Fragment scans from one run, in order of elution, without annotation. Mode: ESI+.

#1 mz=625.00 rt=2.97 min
over 70%	84.9598
30 to 70%	201.0473, 279.0939
10 to 30%	91.0554, 96.9622, 97.9688, 115.0556, 116.9761, 140.0680, 169.0760, 177.0568, 200.0721, 280.0973, 281.1473, 301.0773, 305.1256, 305.1617, 391.1573, 393.2472
up to 10%	77.0389, 107.0502, 114.0911, 120.0798, 121.0885, 147.0447, 148.0383, 158.0988, 162.0411, 169.0862, 170.0601, 202.0507, 229.1418, 245.0992, 319.1419, 350.0839, 366.2025

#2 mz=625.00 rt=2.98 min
over 70%	84.9596
30 to 70%	169.0756, 201.0468, 279.0934
10 to 30%	91.0548, 96.9614, 97.9689, 115.0593, 116.9763, 120.0810, 138.0552, 140.0709, 148.0408, 177.0553, 200.0730, 246.0793, 281.1477, 305.1254, 305.1590, 366.1982, 391.1574, 393.2497
up to 10%	100.0770, 107.0503, 112.1118, 114.0920, 115.0523, 136.0774, 147.0438, 147.0533, 158.0959, 245.0981, 301.0749, 319.1378, 350.0846, 455.1519

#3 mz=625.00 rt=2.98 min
over 70%	84.9597, 201.0475
30 to 70%	169.0763, 279.0934, 391.1600
10 to 30%	91.0558, 96.9621, 97.9677, 115.0534, 116.9765, 138.0550, 140.0692, 147.0459, 148.0401, 200.0722, 245.0938, 246.0776, 280.0999, 281.1499, 301.0763, 305.1247, 305.1601, 393.2485
up to 10%	77.0398, 100.0762, 114.0915, 120.0829, 121.0663, 174.0586, 177.0544, 202.0524, 229.1437, 319.1349, 350.0839, 366.2035, 455.1520

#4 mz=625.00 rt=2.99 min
over 70%	84.9598
30 to 70%	169.0765, 201.0464, 279.0947, 281.1463
10 to 30%	91.0540, 96.9610, 97.9692, 115.0539, 140.0685, 147.0434, 200.0714, 245.0987, 301.0775, 305.1252, 305.1565, 319.1351, 350.0856, 366.2008, 391.1590, 393.2451, 455.1553
up to 10%	77.0386, 98.9632, 114.0926, 116.9756, 121.0674, 138.0552, 148.0407, 158.0964, 177.0517, 202.0498, 229.1434, 246.0753, 280.0940, 503.2531

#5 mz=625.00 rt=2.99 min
over 70%	84.9597, 279.0940
30 to 70%	169.0769, 201.0472
10 to 30%	96.9610, 97.9680, 138.0548, 140.0686, 280.0976, 281.1474, 301.0753, 305.1272, 305.1579, 319.1377, 350.0865, 391.1567, 393.2479, 455.1531
up to 10%	91.0534, 98.9628, 106.0655, 107.0520, 112.1112, 114.0913, 115.0551, 116.9776, 120.0812, 121.0659, 130.0415, 147.0428, 148.0407, 202.0495, 229.1428, 261.1335, 345.1517, 366.2002

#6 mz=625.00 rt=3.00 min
over 70%	84.9601
30 to 70%	169.0770, 201.0471, 279.0944
10 to 30%	91.0548, 96.9617, 97.9695, 138.0558, 140.0676, 147.0459, 280.0974, 281.1481, 305.1566, 319.1353, 350.0864, 391.1562, 393.2484, 455.1546
up to 10%	77.0398, 79.0551, 98.9626, 107.0491, 114.0923, 115.0548, 116.9759, 135.0445, 136.0753, 148.0404, 162.0372, 202.0488, 301.0745, 301.0876, 317.1172, 345.1545, 366.2021, 503.2509

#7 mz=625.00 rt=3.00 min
over 70%	84.9600
30 to 70%	201.0464, 279.0939
10 to 30%	96.9617, 97.9684, 140.0680, 147.0440, 169.0770, 281.1465, 301.0776, 305.1576, 319.1376, 350.0856, 393.2495, 455.1526
up to 10%	79.0546, 91.0540, 100.0767, 107.0507, 114.0904, 115.0560, 116.9747, 119.0499, 120.0811, 121.0634, 130.0666, 135.0461, 138.0562, 140.0748, 147.0531, 202.0508, 207.0992, 229.1404, 251.0928, 280.0986, 366.1992

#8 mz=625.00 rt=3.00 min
over 70%	84.9599, 279.0941
30 to 70%	201.0472, 305.1569
10 to 30%	91.0547, 96.9611, 97.9694, 116.9777, 140.0691, 147.0452, 169.0770, 280.0983, 281.1490, 319.1351, 350.0849, 393.2476, 455.1537
up to 10%	72.9385, 77.0397, 100.0764, 112.1129, 115.0539, 118.0871, 119.0492, 120.0461, 120.0822, 121.0647, 130.0658, 135.0435, 148.0413, 152.0674, 229.1414, 261.1328, 301.0777, 306.1640, 345.1531

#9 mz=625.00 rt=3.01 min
over 70%	84.9601
30 to 70%	147.0446, 201.0474, 279.0942, 305.1576
10 to 30%	77.0401, 91.0542, 96.9626, 97.9682, 140.0688, 169.0766, 301.0756, 319.1353, 350.0844, 393.2491, 455.1534
up to 10%	100.0770, 107.0500, 114.0919, 115.0555, 116.9755, 120.0421, 120.0813, 121.0650, 122.0969, 130.0672, 136.0761, 146.0599, 158.0977, 202.0486, 229.1425, 261.1358, 280.0997, 303.1418, 345.1524, 503.2530

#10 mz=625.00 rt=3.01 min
over 70%	84.9602
30 to 70%	147.0438, 201.0466, 279.0945, 305.1570
10 to 30%	96.9617, 97.9703, 140.0676, 169.0768, 280.0982, 319.1383, 350.0851, 393.2478, 455.1526
up to 10%	77.0394, 91.0534, 100.0762, 107.0488, 112.1131, 115.0532, 116.9772, 117.9345, 119.0513, 120.0798, 121.0678, 130.0426, 135.0450, 147.0545, 148.0442, 149.0247, 158.0969, 229.1437, 301.0736, 306.1608, 317.1261, 503.2505

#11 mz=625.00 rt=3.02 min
over 70%	84.9600
30 to 70%	147.0453, 201.0469, 279.0942, 305.1573
10 to 30%	91.0543, 96.9618, 97.9698, 138.0563, 140.0688, 280.0967, 301.0802, 319.1382, 350.0868, 393.2475, 455.1503
up to 10%	77.0396, 84.0449, 93.0709, 100.0756, 106.0680, 107.0508, 115.0536, 116.9759, 120.0836, 130.0522, 136.0764, 146.0607, 158.0975, 169.0771, 202.0498, 249.1604, 261.1301, 306.1668, 394.2542, 503.2460

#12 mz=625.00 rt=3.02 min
over 70%	84.9597
30 to 70%	201.0469, 279.0938, 305.1580
10 to 30%	91.0548, 96.9619, 97.9693, 116.9777, 130.0510, 140.0685, 147.0441, 229.1413, 306.1615, 319.1376, 350.0878, 393.2475, 455.1553, 503.2523
up to 10%	77.0393, 84.0456, 98.9642, 100.0768, 105.0721, 107.0494, 112.1126, 114.0997, 118.0875, 120.0805, 136.0769, 138.0558, 145.0663, 158.0982, 177.0541, 261.1322, 280.0974, 301.0823

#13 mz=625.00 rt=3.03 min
over 70%	84.9600, 305.1573
30 to 70%	201.0470, 279.0938
10 to 30%	91.0550, 96.9609, 97.9689, 116.9773, 130.0502, 138.0543, 140.0681, 147.0453, 319.1376, 393.2455, 455.1523, 503.2531
up to 10%	77.0389, 83.0875, 84.0444, 100.0762, 107.0510, 115.0554, 120.0802, 130.1608, 134.0973, 158.0957, 177.0566, 202.0502, 212.1293, 229.1420, 261.1360, 280.0972, 301.0737, 306.1711, 317.1194, 350.0900

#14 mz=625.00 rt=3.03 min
over 70%	84.9600, 305.1571
30 to 70%	201.0465, 279.0941
10 to 30%	77.0397, 84.0461, 91.0567, 96.9618, 97.9693, 100.1140, 116.9766, 130.0498, 138.0564, 140.0692, 212.1319, 301.0742, 319.1376, 393.2479, 455.1530, 503.2485
up to 10%	83.0855, 100.0759, 103.0536, 106.0654, 107.0502, 115.0535, 117.0694, 120.0826, 136.0778, 146.0948, 147.0435, 202.0487, 261.1315, 280.0978, 306.1654, 317.1173

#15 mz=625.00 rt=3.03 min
over 70%	84.9602, 305.1577
30 to 70%	130.0495, 201.0469, 279.0937, 455.1537
10 to 30%	77.0390, 84.0451, 91.0543, 96.9619, 97.9693, 100.1126, 106.0652, 116.9763, 138.0574, 140.0678, 212.1292, 301.0773, 317.1202, 319.1380, 393.2470, 503.2501
up to 10%	79.0553, 100.0760, 107.0483, 115.0553, 120.0812, 130.0659, 146.0641, 147.0453, 202.0514, 229.1420, 280.0976, 306.1618, 366.0807, 456.1565

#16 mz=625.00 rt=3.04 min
over 70%	84.9603, 305.1575
30 to 70%	130.0503, 201.0477, 279.0944, 455.1519
10 to 30%	77.0400, 84.0455, 96.9623, 97.9696, 100.1126, 106.0654, 140.0692, 212.1289, 319.1363, 393.2465, 503.2509
up to 10%	79.0562, 83.0856, 91.0526, 91.0599, 100.0770, 112.1124, 116.9770, 124.0777, 138.0531, 138.0606, 146.0623, 229.1409, 280.0995, 301.0755, 306.1615, 317.1154, 394.2504, 451.2145, 456.1569

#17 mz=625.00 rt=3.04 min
over 70%	84.9597, 305.1569
30 to 70%	130.0500, 201.0466, 279.0934, 393.2477, 455.1531
10 to 30%	77.0386, 79.0543, 84.0454, 91.0552, 96.9615, 97.9694, 100.1124, 106.0661, 140.0679, 212.1294, 317.1215, 319.1372, 503.2504
up to 10%	83.0862, 112.1117, 115.0545, 116.9768, 118.0861, 124.0766, 138.0558, 146.0621, 213.1279, 229.1472, 251.1377, 273.1241, 280.0952, 301.0782, 306.1640, 456.1573

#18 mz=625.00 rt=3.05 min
over 70%	84.9600, 305.1578
30 to 70%	84.0452, 130.0500, 201.0470, 279.0939, 455.1524
10 to 30%	77.0388, 79.0547, 96.9624, 97.9689, 100.1120, 106.0645, 140.0671, 212.1276, 301.0787, 319.1368, 393.2475
up to 10%	83.0859, 85.0302, 91.0548, 100.0770, 106.0704, 115.0549, 116.9769, 124.0769, 138.0560, 183.1511, 212.1375, 261.1283, 273.1232, 280.0964, 306.1621, 317.1217, 456.1582, 503.2493

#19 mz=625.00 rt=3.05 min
over 70%	305.1576
30 to 70%	84.0450, 84.9600, 106.0663, 130.0500, 201.0474, 279.0945, 455.1546
10 to 30%	77.0394, 79.0546, 96.9612, 97.9693, 100.1120, 124.0773, 140.0695, 212.1285, 301.0782, 306.1619, 319.1383, 393.2482, 503.2486
up to 10%	83.0882, 91.0557, 100.0757, 107.0502, 116.9770, 120.0807, 138.0564, 183.1506, 202.0503, 229.1567, 273.1220, 280.0990, 317.1237, 394.2503, 456.1567

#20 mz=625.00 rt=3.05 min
over 70%	305.1577
30 to 70%	84.0450, 84.9604, 106.0656, 130.0501, 201.0464, 279.0946
10 to 30%	77.0386, 79.0539, 97.9700, 100.1129, 140.0679, 212.1288, 306.1631, 319.1367, 393.2488, 455.1515
up to 10%	83.0863, 91.0543, 96.9614, 107.0508, 115.0540, 116.9772, 121.0662, 124.0763, 124.0837, 183.1501, 202.0511, 213.1306, 229.1430, 251.1372, 273.1222, 301.0762, 409.1129, 451.2175, 503.2518

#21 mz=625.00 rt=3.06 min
over 70%	305.1577
30 to 70%	84.0452, 84.9601, 106.0659, 130.0500, 201.0467, 279.0931
10 to 30%	77.0386, 79.0550, 97.9688, 100.1123, 124.0756, 140.0676, 212.1286, 306.1616, 319.1357, 393.2484, 455.1533
up to 10%	83.0853, 85.0290, 91.0548, 96.9610, 107.0489, 116.9753, 120.0814, 130.1597, 131.0562, 183.1496, 229.1494, 251.1389, 261.1326, 273.1207, 280.0981, 301.0767, 317.1230, 503.2519

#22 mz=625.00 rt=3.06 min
over 70%	305.1571
30 to 70%	84.0448, 84.9598, 106.0658, 130.0501, 201.0470, 279.0935
10 to 30%	77.0390, 79.0543, 97.9694, 100.1122, 212.1284, 319.1361, 393.2468
up to 10%	83.0850, 85.0287, 91.0547, 96.9601, 107.0509, 116.9762, 124.0752, 130.1602, 140.0688, 162.0380, 183.1501, 229.1550, 249.1594, 251.1367, 261.1309, 273.1194, 301.0757, 306.1573, 306.1706, 409.1092, 455.1618, 503.2499

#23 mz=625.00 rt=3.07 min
over 70%	305.1568
30 to 70%	84.0448, 84.9596, 130.0499
10 to 30%	77.0390, 79.0544, 100.1119, 106.0653, 140.0681, 201.0469, 212.1289, 279.0931, 319.1353, 393.2460
up to 10%	83.0860, 85.0297, 91.0555, 96.9615, 97.9689, 100.0741, 116.9780, 120.0813, 124.0747, 130.1603, 162.0388, 202.0515, 229.1543, 249.1583, 251.1368, 273.1213, 280.0985, 301.0762, 306.1601, 409.1137, 455.1534, 503.2501

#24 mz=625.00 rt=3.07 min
over 70%	305.1572
30 to 70%	84.9597, 130.0497
10 to 30%	77.0386, 79.0545, 84.0445, 100.1126, 106.0656, 201.0468, 212.1289, 279.0937, 393.2478
up to 10%	83.0863, 85.0312, 91.0547, 96.9612, 97.9697, 107.0503, 116.9768, 120.0829, 124.0768, 130.1589, 131.0544, 140.0676, 140.0743, 183.1505, 202.0507, 229.1539, 251.1380, 280.0983, 301.0786, 306.1611, 319.1371, 451.1202, 451.2200, 503.2497

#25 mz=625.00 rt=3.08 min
over 70%	305.1567
30 to 70%	84.9597, 130.0501
10 to 30%	77.0389, 79.0541, 84.0449, 100.1128, 106.0655, 140.0691, 201.0467, 212.1287, 279.0942, 306.1628, 393.2483
up to 10%	83.0873, 91.0556, 96.9619, 97.9695, 102.0556, 107.0715, 115.0553, 116.9759, 120.0819, 124.0754, 162.0391, 183.1490, 229.1443, 229.1591, 251.1375, 273.1204, 280.0970, 301.0739, 319.1376, 409.1094, 451.1233, 503.2494

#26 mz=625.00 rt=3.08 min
over 70%	305.1570
30 to 70%	84.0444, 84.9598, 130.0500
10 to 30%	77.0387, 100.1118, 106.0656, 201.0462, 212.1285, 279.0943, 306.1621, 393.2469
up to 10%	79.0541, 83.0856, 85.0299, 91.0546, 96.9621, 97.9687, 107.0719, 112.1137, 116.9786, 121.0635, 124.0760, 130.1601, 140.0679, 162.0384, 183.1503, 229.1407, 229.1516, 251.1346, 273.1214, 301.0765, 319.1375, 409.1125, 451.2145, 455.1523

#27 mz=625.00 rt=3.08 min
over 70%	130.0498, 305.1577
30 to 70%	84.0447, 84.9598, 212.1285
10 to 30%	77.0390, 79.0544, 100.1123, 106.0662, 201.0474, 279.0938, 306.1619, 393.2472
up to 10%	83.0869, 85.0292, 91.0544, 96.9614, 97.9693, 102.0540, 107.0504, 112.1120, 120.0816, 124.0747, 130.1598, 140.0695, 162.0384, 183.1497, 213.1310, 229.1514, 251.1323, 273.1182, 301.0768, 319.1378, 409.1106, 495.2370, 503.2513

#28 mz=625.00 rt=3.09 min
over 70%	130.0501, 305.1576
30 to 70%	84.0448, 84.9597, 100.1123, 106.0648, 212.1282
10 to 30%	77.0390, 79.0542, 183.1494, 201.0469, 279.0949, 393.2466, 409.1118
up to 10%	83.0864, 85.0288, 91.0537, 96.9610, 97.9698, 102.0560, 107.0688, 116.9790, 120.0805, 124.0758, 130.1596, 131.0527, 140.0685, 213.1306, 229.1528, 251.1362, 273.1199, 301.0812, 306.1630, 319.1371, 495.2405, 503.2503

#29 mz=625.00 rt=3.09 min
over 70%	130.0500, 305.1576
30 to 70%	84.0448, 84.9599, 100.1123, 106.0653, 212.1285
10 to 30%	77.0388, 79.0551, 124.0760, 201.0474, 279.0939, 393.2477
up to 10%	83.0870, 85.0282, 91.0550, 96.9618, 97.9694, 102.0556, 107.0508, 120.0810, 130.1601, 131.0531, 140.0674, 183.1497, 213.1309, 229.1508, 251.1353, 273.1181, 301.0762, 306.1628, 319.1355, 321.1273, 409.1111, 455.1510, 495.2391

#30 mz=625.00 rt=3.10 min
over 70%	130.0500, 305.1570
30 to 70%	84.0446, 84.9601, 100.1124, 106.0656, 212.1284
10 to 30%	77.0390, 79.0546, 124.0762, 201.0466, 279.0928, 306.1624, 393.2469
up to 10%	83.0835, 83.0900, 85.0301, 91.0543, 96.9613, 97.9697, 102.0558, 116.9783, 120.0810, 130.1580, 140.0695, 162.0365, 183.1498, 229.1525, 251.1380, 273.1199, 301.0764, 319.1364, 409.1101, 477.2227, 495.2364, 503.2502

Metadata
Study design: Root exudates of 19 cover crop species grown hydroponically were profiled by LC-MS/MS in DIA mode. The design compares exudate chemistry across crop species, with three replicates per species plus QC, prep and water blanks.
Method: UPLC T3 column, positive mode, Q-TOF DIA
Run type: pooled QC
Dataset: CoverCrop RootExudates LCMS/MS DIA
